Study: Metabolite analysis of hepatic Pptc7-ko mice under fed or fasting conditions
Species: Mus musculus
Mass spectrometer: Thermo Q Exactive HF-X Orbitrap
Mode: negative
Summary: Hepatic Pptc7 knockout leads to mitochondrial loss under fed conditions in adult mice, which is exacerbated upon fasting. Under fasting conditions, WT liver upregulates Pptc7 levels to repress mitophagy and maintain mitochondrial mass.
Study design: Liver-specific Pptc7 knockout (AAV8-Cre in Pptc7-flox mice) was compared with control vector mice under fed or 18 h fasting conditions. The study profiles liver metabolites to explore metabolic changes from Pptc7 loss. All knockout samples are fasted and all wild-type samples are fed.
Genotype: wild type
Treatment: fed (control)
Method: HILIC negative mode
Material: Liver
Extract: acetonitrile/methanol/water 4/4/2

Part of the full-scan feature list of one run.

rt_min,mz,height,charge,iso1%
0.47,319.976,4.0e6,-,-
0.47,91.021,3.9e6,-,-
0.47,162.981,3.4e6,-,-
0.47,506.291,3.3e6,-,-
0.47,303.978,3.2e6,-,-
0.47,403.264,3.1e6,-,-
0.47,446.258,2.7e6,-,-
0.47,511.273,2.4e6,-,-
0.47,349.965,2.4e6,-,-
0.47,337.185,2.3e6,-,-
0.47,453.252,2.1e6,-,-
0.47,323.168,1.9e6,-,-
0.47,291.160,1.7e6,-,-
0.47,240.051,1.7e6,-,-
0.47,462.252,1.5e6,-,-
0.47,335.952,1.5e6,-,-
0.47,377.976,1.2e6,-,-
0.47,480.263,9.9e5,-,-
0.47,93.000,9.8e5,-,-
0.47,121.028,6.1e5,-,-
0.48,303.200,5.6e6,-,-
0.48,499.310,4.7e6,-,-
0.48,567.299,4.7e6,1,36
0.48,388.155,4.7e6,-,-
0.48,214.126,4.0e6,-,-
0.48,281.142,3.3e6,-,-
0.48,289.179,2.6e6,-,-
0.48,181.053,2.5e6,-,-
0.48,411.225,2.5e6,-,-
0.48,420.249,2.4e6,-,-
0.48,365.959,2.1e6,-,-
0.48,489.277,2.0e6,-,-
0.48,339.978,1.7e6,-,-
0.48,314.052,1.1e6,-,-
0.49,419.210,4.2e6,-,-
0.49,283.991,4.0e6,-,-
0.49,358.212,3.8e6,-,-
0.49,374.723,3.8e6,-,-
0.49,84.950,3.2e6,-,-
0.49,460.237,2.6e6,-,-
0.49,291.200,2.0e6,-,-
0.49,285.134,1.6e6,-,-
0.49,507.278,1.6e6,-,-
0.49,208.061,1.4e6,-,-
0.49,425.221,1.3e6,-,-
0.49,371.153,9.3e5,-,-
0.50,653.301,5.5e6,-,-
0.50,336.221,5.4e6,-,-
0.50,166.978,5.1e6,-,-
0.50,371.965,4.7e6,-,-
0.50,290.277,4.2e6,-,-
0.50,412.217,4.1e6,-,-
0.50,144.048,2.9e6,-,-
0.50,277.183,2.7e6,-,-
0.50,303.999,2.4e6,-,-
0.50,153.018,2.4e6,-,-
0.50,290.288,2.3e6,-,-
0.50,224.027,1.9e6,-,-
0.50,117.928,1.0e6,-,-
0.51,128.071,5.5e6,-,-
0.51,187.006,5.3e6,-,-
0.51,293.953,5.3e6,-,-
0.51,276.070,4.0e6,-,-
0.51,167.037,2.1e6,-,-
0.51,288.002,2.0e6,-,-
0.51,269.035,1.9e6,-,-
0.51,255.123,1.8e6,-,-
0.51,439.246,1.7e6,-,-
0.51,229.017,1.5e6,-,-
0.51,500.313,1.3e6,-,-
0.51,245.973,1.2e6,-,-
0.51,383.220,5.6e6,-,-
0.51,198.077,4.4e6,-,-
0.51,372.115,4.3e6,-,-
0.51,247.010,4.1e6,-,-
0.51,374.939,4.0e6,-,-
0.51,135.989,3.7e6,-,-
0.51,430.263,3.2e6,-,-
0.51,236.108,3.0e6,-,-
0.51,268.065,2.0e6,-,-
0.51,509.256,1.2e6,-,-
0.52,395.291,5.5e6,-,-
0.52,658.517,5.3e6,-,-
0.52,346.169,3.1e6,-,-
0.52,491.195,2.9e6,-,-
0.52,222.093,2.6e6,-,-
0.52,104.017,2.6e6,-,-
0.52,379.252,2.4e6,-,-
0.52,119.994,2.1e6,-,-
0.52,79.956,1.7e6,-,-
0.52,531.332,1.5e6,-,-
0.53,216.966,5.7e6,-,-
0.53,330.174,4.9e6,-,-
0.53,243.960,4.8e6,-,-
0.53,630.485,4.3e6,-,-
0.53,344.190,4.0e6,-,-
0.53,277.976,4.0e6,-,-
0.53,629.454,3.3e6,-,-
0.53,356.190,2.4e6,-,-
0.53,319.228,1.9e6,-,-
0.54,337.236,5.1e6,-,-
0.54,247.170,4.5e6,-,-
0.54,274.284,4.1e6,-,-
0.54,345.243,3.0e6,-,-
0.54,506.293,2.7e6,-,-
0.55,299.259,5.3e6,-,-
0.55,295.228,3.9e6,-,-
0.55,112.432,2.6e6,-,-
0.55,215.038,2.2e6,-,-
0.55,123.901,2.1e6,-,-
0.55,882.359,2.0e6,-,-
0.55,363.017,1.9e6,-,-
0.56,113.279,3.8e6,-,-
0.56,112.690,3.3e6,-,-
0.56,333.007,3.3e6,-,-
0.56,112.627,3.1e6,-,-
0.56,157.122,2.6e6,-,-
0.56,93.034,1.4e6,-,-
0.56,213.963,4.6e6,-,-
0.57,271.228,5.4e6,-,-
0.57,529.284,5.0e6,-,-
0.57,490.229,4.8e6,-,-
0.57,353.160,4.6e6,-,-
0.57,494.294,4.4e6,-,-
0.57,373.259,4.2e6,-,-
0.57,407.168,3.8e6,-,-
0.57,480.278,3.7e6,-,-
0.57,806.498,3.6e6,-,-
0.57,236.105,2.5e6,-,-
0.57,273.207,2.4e6,-,-
0.57,155.070,1.9e6,-,-
0.57,182.045,1.8e6,-,-
0.58,647.344,5.0e6,-,-
0.58,738.508,4.9e6,-,-
0.58,371.207,4.6e6,-,-
0.58,547.328,4.3e6,-,-
0.58,473.327,3.9e6,-,-
0.58,341.160,3.7e6,-,-
0.58,788.523,3.7e6,-,-
0.58,435.202,3.7e6,-,-
0.58,594.272,2.9e6,-,-
0.58,228.160,2.7e6,-,-
0.58,767.542,2.5e6,-,-
0.58,471.259,2.1e6,-,-
0.58,580.292,2.0e6,-,-
0.58,173.117,1.3e6,-,-
0.59,283.118,1.3e6,-,-
0.59,571.289,1.0e6,-,-
0.59,186.113,6.9e5,-,-
0.60,217.002,2.9e6,-,-
0.60,235.973,2.7e6,-,-
0.60,101.001,1.9e6,-,-
0.60,201.025,1.7e6,-,-
0.60,365.233,1.3e6,-,-
0.60,330.963,7.1e5,-,-
0.61,488.237,5.0e6,1,28
0.61,166.993,1.3e6,-,-
0.61,152.977,1.1e6,-,-
0.61,201.918,1.0e6,-,-
0.62,156.990,5.2e6,-,-
0.62,124.001,3.7e6,-,-
0.62,73.028,1.8e6,-,-
0.62,146.907,1.3e6,-,-
0.62,127.000,1.0e6,-,-
0.62,378.918,6.5e5,-,-
0.63,286.950,1.1e6,-,-
0.63,116.971,1.1e6,-,-
0.63,742.538,8.1e5,1,56
0.63,363.251,7.1e5,-,-
0.63,362.941,5.9e5,-,-
0.63,169.017,5.1e6,-,-
0.63,360.130,4.8e6,1,17
0.63,766.539,4.8e6,-,-
0.63,82.953,4.0e6,-,-
0.63,305.023,2.4e6,-,-
0.63,337.236,2.4e6,1,17
0.63,336.964,1.3e6,-,-
0.63,553.375,1.0e6,-,-
0.63,103.976,1.0e6,-,-
0.63,418.912,9.8e5,-,-
0.63,358.946,9.2e5,-,-
0.63,387.026,8.8e5,-,-
0.63,218.958,7.5e5,-,-
0.63,741.526,6.2e5,-,-
0.64,186.973,2.4e6,-,-
0.64,599.320,2.2e6,-,-
0.64,790.538,1.9e6,-,-
0.64,714.508,1.9e6,1,41
0.64,109.028,1.8e6,-,-
0.64,208.934,1.8e6,-,-
0.64,886.553,1.8e6,-,-
0.64,844.511,1.7e6,1,49
0.64,595.290,1.2e6,-,-
0.64,236.132,1.1e6,-,-
0.64,108.995,9.2e5,-,-
0.64,102.019,8.9e5,-,-
0.64,768.546,6.8e5,-,-
0.64,125.899,6.6e5,-,-
0.64,324.917,6.5e5,-,-
0.65,246.940,2.5e6,-,-
